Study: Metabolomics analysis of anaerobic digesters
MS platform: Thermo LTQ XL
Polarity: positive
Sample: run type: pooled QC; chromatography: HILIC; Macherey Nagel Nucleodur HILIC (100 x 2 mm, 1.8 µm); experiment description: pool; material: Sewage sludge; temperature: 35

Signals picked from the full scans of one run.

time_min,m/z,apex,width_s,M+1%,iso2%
8.46,585.400,9.8e3,9,-,-
8.47,486.265,1.2e4,4,-,-
8.47,60.057,8.2e3,12,-,-
8.49,164.106,6.1e4,6,-,-
8.49,286.106,2.5e4,14,-,-
8.49,253.086,1.2e4,5,-,-
8.50,235.074,5.7e4,48,-,-
8.50,521.791,2.2e4,13,59,-
8.50,120.080,1.9e4,5,-,-
8.50,336.191,1.1e4,22,-,-
8.50,302.305,9.2e3,13,-,-
8.50,69.045,8.5e3,12,-,-
8.50,370.295,7.8e3,17,-,-
8.52,475.298,2.3e4,19,82,-
8.52,164.080,1.8e4,28,-,-
8.52,508.277,1.3e4,6,-,-
8.52,507.776,1.2e4,24,-,-
8.52,182.031,1.1e4,20,-,-
8.52,455.348,1.0e4,4,-,-
8.52,83.060,8.0e3,5,-,-
8.53,314.280,2.2e4,5,-,-
8.53,320.258,2.2e4,9,34,-
8.53,488.307,1.2e4,19,-,-
8.53,401.275,1.0e4,30,-,-
8.53,463.751,9.9e3,17,-,-
8.53,458.346,8.9e3,10,-,-
8.55,511.326,4.7e4,18,68,-
8.55,268.097,3.5e4,24,-,-
8.55,532.256,1.3e4,9,58,-
8.56,192.141,5.5e4,19,13,-
8.56,81.987,1.8e4,53,-,-
8.56,146.094,1.3e4,5,-,-
8.56,166.115,1.3e4,42,-,-
8.56,286.126,1.1e4,21,-,-
8.56,253.118,1.1e4,21,-,-
8.56,199.180,9.1e3,18,-,-
8.56,417.270,8.0e3,6,-,-
8.59,302.207,4.0e4,36,-,-
8.59,330.042,2.9e4,15,-,-
8.59,164.119,2.3e4,21,-,-
8.59,326.065,1.8e4,13,-,-
8.59,348.289,1.8e4,13,-,-
8.59,109.076,1.7e4,27,-,-
8.59,286.099,1.2e4,38,-,-
8.59,151.096,9.4e3,9,-,-
8.61,286.107,2.3e4,9,-,-
8.61,543.804,2.1e4,18,-,-
8.61,485.763,1.3e4,21,-,-
8.64,165.109,2.2e5,26,-,-
8.64,533.339,6.6e4,7,39,-
8.64,555.854,2.7e4,5,35,-
8.64,588.333,1.5e4,6,-,-
8.64,554.269,1.2e4,9,-,-
8.64,541.839,1.2e4,6,-,-
8.64,229.154,1.1e4,19,-,-
8.65,497.813,1.7e4,8,-,-
8.67,60.044,3.1e5,7,-,-
8.67,126.021,8.1e4,20,-,-
8.67,219.017,1.8e4,23,-,-
8.67,544.307,1.6e4,17,-,-
8.67,510.318,1.1e4,14,-,-
8.68,117.113,3.5e4,13,-,-
8.68,555.353,3.5e4,15,27,-
8.70,286.106,2.8e4,6,-,-
8.70,519.324,2.3e4,11,-,-
8.70,499.384,1.6e4,4,-,-
8.70,391.284,1.2e4,51,-,-
8.71,497.311,3.1e4,12,-,-
8.71,565.818,2.3e4,13,48,-
8.71,318.202,2.2e4,22,-,-
8.71,130.097,1.6e4,10,-,-
8.73,316.223,4.2e4,17,-,-
8.73,305.087,1.2e4,6,-,-
8.73,77.004,8.8e3,4,-,-
8.73,532.332,8.7e3,8,-,-
8.74,332.218,3.1e4,34,-,-
8.74,268.097,3.0e4,4,-,-
8.74,143.048,1.9e4,23,-,-
8.74,146.094,1.1e4,12,-,-
8.74,237.944,8.4e3,4,-,-
8.76,519.826,1.3e4,4,-,-
8.76,303.031,9.3e3,32,-,-
8.77,288.191,1.6e4,10,-,-
8.77,345.213,1.4e4,13,-,-
8.77,164.120,1.2e4,24,-,-
8.77,155.087,1.1e4,16,-,-
8.79,60.044,3.3e5,7,-,-
8.79,153.032,2.8e4,19,-,-
8.79,541.337,2.8e4,5,-,-
8.79,187.036,9.4e3,12,-,-
8.79,573.816,8.0e3,8,-,-
8.79,77.071,7.8e3,19,-,-
8.80,587.830,2.4e4,13,-,-
8.80,577.868,2.3e4,7,-,-
8.80,193.143,8.6e3,6,-,-
8.82,217.154,7.9e4,10,-,-
8.82,204.141,2.3e4,45,-,-
8.82,130.108,1.9e4,5,-,-
8.82,551.802,1.7e4,12,-,-
8.82,112.895,1.1e4,30,-,-
8.83,286.122,2.8e4,7,-,-
8.83,253.118,9.9e3,13,-,-
8.83,598.295,9.7e3,8,95,-
8.83,280.129,9.5e3,5,-,-
8.83,270.093,9.2e3,9,-,-
8.83,342.239,8.0e3,7,-,-
8.85,101.071,7.7e4,13,-,-
8.85,577.366,3.7e4,12,-,-
8.85,60.057,8.1e3,9,-,-
8.86,60.055,2.9e4,7,-,-
8.86,373.244,2.4e4,18,-,-
8.86,158.153,1.1e4,35,-,-
8.86,413.275,7.7e3,21,-,-
8.87,237.123,2.2e4,10,-,-
8.87,286.099,1.3e4,19,-,-
8.87,563.852,9.1e3,22,-,-
8.87,414.321,9.0e3,19,-,-
8.87,398.002,8.6e3,14,-,-
8.87,166.115,7.8e3,22,-,-
8.87,80.993,7.8e3,9,-,-
8.89,599.881,2.0e4,17,-,-
8.89,269.098,7.7e3,4,-,-
8.90,289.112,1.4e4,21,-,-
8.90,387.260,1.0e4,26,-,-
8.92,164.116,2.3e4,12,-,-
8.92,139.050,2.1e4,15,-,-
8.92,609.844,1.5e4,20,-,-
8.93,573.815,1.5e4,8,50,-
8.93,620.309,1.0e4,13,-,-
8.93,151.096,9.7e3,32,-,-
8.93,182.031,9.0e3,13,-,-
8.95,86.096,8.0e4,20,-,-
8.95,325.073,3.6e4,21,-,-
8.95,599.379,2.8e4,20,-,-
8.95,286.108,2.7e4,9,-,-
8.95,59.061,2.5e4,4,-,-
8.95,563.349,1.7e4,5,-,-
8.96,326.065,2.4e4,16,-,-
8.96,81.987,2.2e4,22,-,-
8.96,585.363,1.4e4,19,-,-
8.96,129.102,9.3e3,23,-,-
8.96,132.104,8.3e3,11,-,-
8.98,268.097,3.1e4,13,28,-
8.98,610.346,1.5e4,14,-,-
8.98,254.157,1.4e4,60,-,-
8.98,215.139,1.2e4,5,-,-
8.98,164.120,9.9e3,8,-,-
9.01,233.149,1.3e5,10,7,-
9.01,621.894,2.0e4,12,-,-
9.01,288.191,1.9e4,22,-,-
9.01,195.043,1.5e4,16,-,-
9.01,479.276,1.4e4,12,-,-
9.02,64.015,1.0e5,42,-,-
9.02,325.072,3.1e4,4,-,-
9.02,288.116,2.4e4,6,-,-
9.02,83.060,1.1e4,17,-,-
9.02,80.993,7.7e3,13,-,-
9.04,221.095,7.7e3,10,-,-
9.05,286.106,3.3e4,7,-,-
9.07,182.081,6.7e4,13,-,-
9.07,286.120,3.8e4,25,-,-
9.07,621.392,2.2e4,16,50,-
9.07,392.316,1.3e4,13,-,-
9.07,319.136,1.1e4,14,-,-
9.07,595.829,9.2e3,11,-,-
9.07,651.401,8.2e3,4,-,-
9.08,181.028,1.5e5,97,-,-
9.08,326.067,3.3e4,18,-,-
9.08,146.093,2.4e4,4,-,-
9.08,162.148,1.9e4,12,-,-
9.08,653.870,1.6e4,20,69,-
9.08,256.964,1.3e4,49,-,-
9.08,155.087,1.2e4,8,-,-
9.08,642.824,8.3e3,8,-,-
9.10,631.857,2.2e4,13,45,-
9.10,345.170,1.9e4,22,-,-
9.10,607.376,1.3e4,25,102,-
9.10,198.950,1.0e4,9,-,-
9.10,237.944,9.4e3,48,-,-
9.11,150.058,4.9e4,17,-,-
9.11,117.113,4.6e4,17,-,-
9.11,629.390,1.2e4,26,-,-
9.13,140.001,2.2e5,35,-,-
9.13,398.002,1.4e4,10,-,-
9.13,642.321,1.1e4,12,-,-
9.14,291.083,8.1e3,9,-,-
9.16,247.166,1.3e4,22,-,-
9.16,286.099,1.3e4,10,-,-
9.16,193.142,1.3e4,14,-,-
9.16,112.896,1.1e4,8,-,-
9.17,643.405,1.9e4,26,99,-
9.17,348.053,1.7e4,41,-,-
9.19,60.044,3.3e5,11,-,-
9.19,117.113,7.9e4,11,-,-
9.19,153.090,4.0e4,16,-,-
9.19,326.067,3.4e4,11,-,-
9.19,335.110,1.9e4,12,-,-
9.19,324.061,9.9e3,14,-,-
9.19,256.965,8.5e3,9,-,-
9.20,203.139,1.6e5,10,-,-
